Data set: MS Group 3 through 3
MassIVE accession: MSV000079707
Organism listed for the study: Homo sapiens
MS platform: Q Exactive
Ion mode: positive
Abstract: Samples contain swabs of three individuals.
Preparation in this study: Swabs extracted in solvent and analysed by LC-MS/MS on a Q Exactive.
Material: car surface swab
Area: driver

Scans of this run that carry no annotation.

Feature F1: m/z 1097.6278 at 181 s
++++, > 70 %: 1097.6279 | +, ≤ 10 %: 89.0609

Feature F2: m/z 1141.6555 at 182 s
++++, > 70 %: 1141.6549

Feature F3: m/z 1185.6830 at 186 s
++++, > 70 %: 1185.6808 | +, ≤ 10 %: 89.0605

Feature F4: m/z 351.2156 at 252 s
++++, > 70 %: 351.2142 | ++, 10–30 %: 81.0706, 93.0704, 95.0860, 99.0444, 107.0858, 123.0806 | +, ≤ 10 %: 97.0654, 99.0810, 109.0651, 109.1014, 119.0861, 121.1014, 125.0964, 147.1187, 149.0960, 165.0912, 333.2098

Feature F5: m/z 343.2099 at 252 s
++++, > 70 %: 226.2164 | +++, 30–70 %: 343.2089 | +, ≤ 10 %: 81.0705, 95.0860, 107.0858, 109.1015, 121.1014, 159.0764, 291.1951

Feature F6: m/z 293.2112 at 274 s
++++, > 70 %: 107.0859, 275.2002, 293.2155 | +++, 30–70 %: 81.0705, 93.0704, 95.0496, 95.0860, 99.0809, 105.0702, 109.1016, 119.0857, 121.1013, 125.0963, 133.1014, 147.1167, 149.0961, 151.1118, 277.2202

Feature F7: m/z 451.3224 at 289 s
++++, > 70 %: 268.2634 | ++, 10–30 %: 269.2667 | +, ≤ 10 %: 81.0704, 89.0602, 95.0860, 109.1014, 133.0862, 149.0597, 161.0361, 451.3196

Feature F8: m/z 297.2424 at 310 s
++++, > 70 %: 297.2403 | +++, 30–70 %: 95.0860 | ++, 10–30 %: 81.0705, 83.0861, 85.1018, 93.0704, 97.1017, 107.0859, 109.1015, 121.1014, 135.1168, 279.2314 | +, ≤ 10 %: 97.0653, 111.0809, 123.1171, 125.0962, 149.1325, 219.2104

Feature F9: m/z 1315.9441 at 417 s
++++, > 70 %: 1315.9406 | +, ≤ 10 %: 115.1125, 117.0917, 173.1546, 174.1586, 926.3605

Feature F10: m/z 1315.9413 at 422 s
++++, > 70 %: 1315.9403 | +, ≤ 10 %: 89.0612, 176.9088, 186.2275, 227.9362, 270.7719, 312.0520, 572.5683, 838.7928, 1203.8708

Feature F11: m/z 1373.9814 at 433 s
++++, > 70 %: 1373.9825 | +, ≤ 10 %: 106.0175, 179.9020, 318.7849, 342.0040, 346.0941, 368.7591, 488.2150, 915.6630

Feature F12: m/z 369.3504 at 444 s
++++, > 70 %: 95.0860, 147.1168, 161.1324 | +++, 30–70 %: 81.0705, 83.0861, 109.1015, 121.1014, 135.1169, 149.1325, 175.1482 | ++, 10–30 %: 97.1017, 105.0702, 107.0859, 123.1169, 133.1013, 189.1666, 215.1795, 243.2108

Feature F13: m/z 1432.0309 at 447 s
++++, > 70 %: 1432.0267 | +, ≤ 10 %: 109.0257, 529.3088, 620.4426, 910.9352, 1269.1876

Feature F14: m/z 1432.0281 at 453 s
++++, > 70 %: 1432.0226 | +, ≤ 10 %: 143.8788, 231.1129, 256.1924, 453.3481, 525.2655, 639.8872, 1347.3521

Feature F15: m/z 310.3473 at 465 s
++++, > 70 %: 310.3466 | ++, 10–30 %: 90.9771, 184.8889, 270.3155 | +, ≤ 10 %: 81.0712, 83.0868, 85.1017, 95.0869, 97.1027, 106.9509, 107.9672, 111.1177, 142.9406, 158.9641, 174.9407, 242.8478, 269.1512, 271.3220

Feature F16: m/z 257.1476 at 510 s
++++, > 70 %: 140.0682 | ++, 10–30 %: 234.9546, 257.1507 | +, ≤ 10 %: 84.9610, 89.0607, 97.1024, 111.0722, 141.0731, 161.7952, 179.1091, 194.9448, 197.8926, 215.9040, 217.9615, 218.9307, 253.8844

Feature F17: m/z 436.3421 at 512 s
++++, > 70 %: 149.0233 | ++, 10–30 %: 150.0288, 167.0366 | +, ≤ 10 %: 82.9321, 119.0789, 120.9059, 158.0739, 167.0230, 198.9931, 216.7507, 268.0937, 279.1611, 320.1129

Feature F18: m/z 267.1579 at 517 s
++++, > 70 %: 244.8857, 267.1566 | +++, 30–70 %: 216.8905, 234.9023 | ++, 10–30 %: 99.0452, 209.1198, 245.8902 | +, ≤ 10 %: 89.0609, 95.0505, 95.0870, 109.1030, 121.1016, 123.1185, 127.0765, 162.8507, 188.8970, 231.1413, 245.7595

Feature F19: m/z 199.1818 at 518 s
++++, > 70 %: 128.9509, 146.9612 | +++, 30–70 %: 100.0761, 135.9454, 158.9635, 194.9435, 199.1805 | ++, 10–30 %: 88.9698, 95.0506, 107.9520, 114.9731, 125.0043, 125.9626, 140.0467, 153.9560, 155.9747, 176.9836, 177.9588
